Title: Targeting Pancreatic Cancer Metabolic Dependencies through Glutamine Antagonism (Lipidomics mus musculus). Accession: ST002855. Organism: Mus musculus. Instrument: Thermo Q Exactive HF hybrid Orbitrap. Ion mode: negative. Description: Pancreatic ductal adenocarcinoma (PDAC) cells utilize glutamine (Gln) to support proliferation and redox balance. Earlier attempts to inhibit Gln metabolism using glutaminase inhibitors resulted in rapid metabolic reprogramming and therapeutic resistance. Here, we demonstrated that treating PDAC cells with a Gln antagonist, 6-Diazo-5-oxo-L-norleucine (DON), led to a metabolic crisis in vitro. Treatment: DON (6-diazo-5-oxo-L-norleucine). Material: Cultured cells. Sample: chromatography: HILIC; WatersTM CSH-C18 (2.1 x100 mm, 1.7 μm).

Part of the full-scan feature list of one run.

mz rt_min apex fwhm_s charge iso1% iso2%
703.5118 14.27 1.2e4 23 - - -
863.5303 14.27 1.2e4 7 - - -
387.0260 14.27 1.1e4 16 - - -
764.5602 14.29 5.3e4 5 - - -
832.5482 14.29 4.7e4 9 1 47 -
952.6263 14.29 3.3e4 7 1 70 -
838.5582 14.29 2.7e4 7 - - -
838.5960 14.29 2.7e4 5 - - -
790.4787 14.29 1.0e4 11 - - -
855.6595 14.32 6.6e4 5 - - -
910.6160 14.32 5.9e4 10 1 43 -
914.6115 14.32 4.5e4 5 - - -
835.5828 14.32 3.3e4 4 - - -
629.5550 14.32 2.8e4 7 - - -
808.5638 14.32 2.8e4 4 - - -
855.5863 14.32 1.8e4 8 - - -
391.4260 14.32 1.3e4 19 - - -
613.3961 14.32 1.3e4 28 - - -
843.6569 14.32 1.2e4 12 - - -
773.5345 14.32 9.6e3 35 - - -
1135.7194 14.34 2.7e4 7 - - -
698.9110 14.34 1.5e4 28 - - -
932.5616 14.34 1.2e4 9 - - -
479.2645 14.34 9.5e3 24 - - -
934.7283 14.34 9.0e3 14 - - -
405.2674 14.34 8.4e3 37 - - -
858.5844 14.38 5.1e4 7 - - -
940.5871 14.38 4.1e4 6 - - -
842.5582 14.38 3.3e4 7 - - -
687.5784 14.38 2.4e4 52 - - -
453.3040 14.38 1.1e4 107 - - -
370.1693 14.38 1.0e4 110 - - -
494.3589 14.38 1.0e4 28 - - -
539.3366 14.38 1.0e4 21 - - -
962.6016 14.40 6.7e4 6 1 48 -
805.0262 14.40 6.4e4 6 - - -
358.1509 14.40 5.7e4 41 - - -
804.2094 14.40 5.1e4 6 1 48 -
1000.8316 14.40 4.8e4 7 1 55 -
1028.8626 14.40 4.1e4 7 1 60 -
1036.6063 14.40 3.6e4 6 - - -
971.5937 14.40 3.4e4 8 - - -
641.4453 14.40 3.0e4 8 - - -
1050.6214 14.40 2.9e4 6 - - -
521.3695 14.40 2.7e4 13 - - -
1022.7799 14.40 2.6e4 6 - - -
512.2442 14.40 2.4e4 13 - - -
848.5549 14.40 2.2e4 6 - - -
945.5779 14.40 2.2e4 7 - - -
902.5892 14.40 2.1e4 6 - - -
605.4790 14.40 2.0e4 5 - - -
535.3852 14.40 2.0e4 14 - - -
365.2328 14.40 1.9e4 14 - - -
1137.8876 14.40 1.7e4 5 - - -
741.5055 14.40 1.7e4 6 - - -
466.3276 14.40 1.7e4 18 - - -
714.5083 14.40 1.4e4 53 - - -
505.5784 14.40 1.3e4 21 - - -
412.2163 14.40 1.2e4 42 - - -
663.5685 14.40 9.7e3 30 - - -
441.2872 14.40 9.2e3 23 - - -
744.4552 14.42 4.8e4 32 - - -
858.5629 14.42 4.6e4 5 1 52 -
842.6279 14.42 4.4e4 8 1 55 -
915.6071 14.42 3.8e4 9 1 72 -
533.4058 14.42 3.5e4 14 - - -
866.6280 14.42 2.6e4 17 1 75 -
535.3672 14.42 2.1e4 34 - - -
407.2830 14.42 2.0e4 14 - - -
494.2213 14.42 1.7e4 14 - - -
739.4430 14.42 1.6e4 40 - - -
700.4466 14.42 1.1e4 23 - - -
649.5529 14.42 1.0e4 42 - - -
606.3240 14.42 9.7e3 25 - - -
505.1726 14.42 9.0e3 28 - - -
610.5413 14.45 6.7e4 9 - - -
994.6346 14.45 6.2e4 5 - - -
980.6190 14.45 5.1e4 5 1 60 -
936.6317 14.45 4.3e4 5 - - -
756.5916 14.45 4.1e4 7 - - -
888.5889 14.45 4.0e4 7 - - -
699.5207 14.45 2.6e4 5 - - -
891.5575 14.45 2.1e4 11 - - -
815.5559 14.45 1.8e4 5 - - -
627.5316 14.45 1.7e4 17 - - -
726.4807 14.45 1.7e4 14 - - -
481.4261 14.45 1.4e4 14 - - -
691.5371 14.45 1.1e4 16 - - -
451.3087 14.45 1.0e4 19 - - -
510.3454 14.45 7.8e3 21 - - -
860.5793 14.47 2.9e4 5 - - -
850.5579 14.47 2.1e4 11 - - -
675.5201 14.47 2.1e4 12 - - -
837.5369 14.47 1.9e4 5 - - -
884.6389 14.47 1.8e4 5 - - -
519.3903 14.47 1.3e4 49 - - -
680.5665 14.47 8.3e3 8 - - -
725.5362 14.49 5.1e4 5 - - -
649.5050 14.49 3.1e4 12 - - -
687.5342 14.49 1.8e4 10 - - -
658.3666 14.49 1.3e4 66 - - -
748.4318 14.49 1.3e4 59 - - -
850.5197 14.51 6.2e4 6 - - -
858.5176 14.51 3.6e4 6 - - -
867.5105 14.51 2.9e4 6 - - -
946.5383 14.51 2.5e4 6 - - -
932.5232 14.51 2.3e4 6 - - -
495.2249 14.51 9.3e3 7 - - -
818.5924 14.51 8.7e3 10 - - -
405.9774 14.51 6.8e3 13 - - -
838.5593 14.51 6.6e3 7 - - -
659.5471 14.54 6.2e4 6 1 44 -
756.5552 14.54 4.9e4 7 1 54 -
890.5510 14.54 3.0e4 6 - - -
856.6086 14.54 2.5e4 6 - - -
789.5405 14.54 2.3e4 6 - - -
764.5601 14.54 2.2e4 8 - - -
729.5535 14.54 2.1e4 7 - - -
894.6535 14.54 9.2e3 7 1 77 -
857.5575 14.54 8.3e3 6 - - -
676.5284 14.56 3.8e4 7 - - -
784.5039 14.56 3.3e4 6 - - -
811.5223 14.56 3.2e4 11 1 47 -
794.5321 14.56 2.0e4 10 - - -
472.2396 14.56 1.8e4 16 - - -
876.5355 14.56 1.5e4 8 - - -
440.9976 14.56 1.3e4 6 - - -
688.5372 14.56 1.1e4 8 - - -
367.1498 14.56 7.2e3 8 - - -
685.5627 14.58 2.5e4 7 1 48 -
852.5348 14.61 4.7e4 6 1 50 -
842.6285 14.61 4.1e4 13 - - -
506.1472 14.61 9.0e3 9 - - -
813.5381 14.63 6.1e4 8 1 55 -
899.6469 14.63 4.8e4 5 - - -
786.5196 14.63 3.3e4 6 - - -
860.5329 14.63 2.8e4 9 1 66 -
869.5258 14.63 2.7e4 6 - - -
878.5502 14.63 2.5e4 6 - - -
561.3033 14.63 1.5e4 35 - - -
924.6316 14.63 1.1e4 14 - - -
701.4161 14.63 9.0e3 16 - - -
404.3098 14.63 9.0e3 12 - - -
801.6034 14.63 8.1e3 16 - - -
459.3265 14.63 7.6e3 21 - - -
892.5658 14.66 5.1e4 6 1 58 -
766.5758 14.66 4.7e4 6 1 55 -
796.5466 14.66 3.7e4 6 1 80 -
791.5560 14.66 3.4e4 6 - - -
907.5568 14.66 2.5e4 7 - - -
641.4458 14.66 2.3e4 8 - - -
447.3497 14.66 2.2e4 40 - - -
957.6162 14.66 1.5e4 9 - - -
378.1531 14.66 1.5e4 30 - - -
353.0025 14.66 1.2e4 21 - - -
605.4787 14.66 1.1e4 8 - - -
421.2990 14.66 1.0e4 15 - - -
798.5987 14.66 1.0e4 10 - - -
432.9532 14.66 1.0e4 9 - - -
731.4413 14.66 8.4e3 28 - - -
564.4017 14.66 7.2e3 17 - - -
595.3716 14.66 7.2e3 15 - - -
570.3472 14.66 6.8e3 37 - - -
621.4721 14.66 6.3e3 21 - - -
675.5207 14.69 6.6e4 7 - - -
1010.6293 14.69 6.1e4 7 1 69 -
996.6138 14.69 6.0e4 7 1 52 -
772.5864 14.69 5.4e4 7 - - -
937.6637 14.69 5.0e4 5 1 61 -
848.5954 14.69 4.9e4 7 - - -
875.6137 14.69 4.5e4 7 1 55 -
940.6257 14.69 3.6e4 8 1 60 -
922.6549 14.69 3.2e4 5 - - -
684.4341 14.69 2.9e4 10 1 57 27
1033.6824 14.69 2.9e4 5 - - -
745.4573 14.69 2.5e4 12 - - -
795.6389 14.69 2.4e4 5 - - -
1004.6124 14.69 2.4e4 6 - - -
393.2949 14.69 2.4e4 15 - - -
1019.6665 14.69 2.2e4 5 - - -
900.5945 14.69 2.0e4 6 - - -
1042.8422 14.69 1.9e4 8 - - -
930.6024 14.69 1.9e4 7 - - -
891.6790 14.69 1.9e4 12 - - -
553.8749 14.69 1.5e4 6 - - -
697.4391 14.69 1.4e4 33 - - -
630.3686 14.69 1.4e4 12 - - -
881.6472 14.69 1.3e4 10 - - -
560.2474 14.69 1.1e4 10 - - -
874.6167 14.69 1.1e4 16 - - -
351.1809 14.69 9.9e3 23 - - -
614.3912 14.69 9.4e3 16 - - -
389.2909 14.69 9.3e3 19 - - -
512.2438 14.69 8.7e3 6 - - -
683.5058 14.69 8.6e3 17 - - -
877.6630 14.69 8.5e3 16 - - -
619.4942 14.69 8.4e3 31 - - -
379.1560 14.69 8.3e3 77 - - -
601.4607 14.71 4.6e4 4 - - -
738.5448 14.71 4.1e4 6 1 57 -
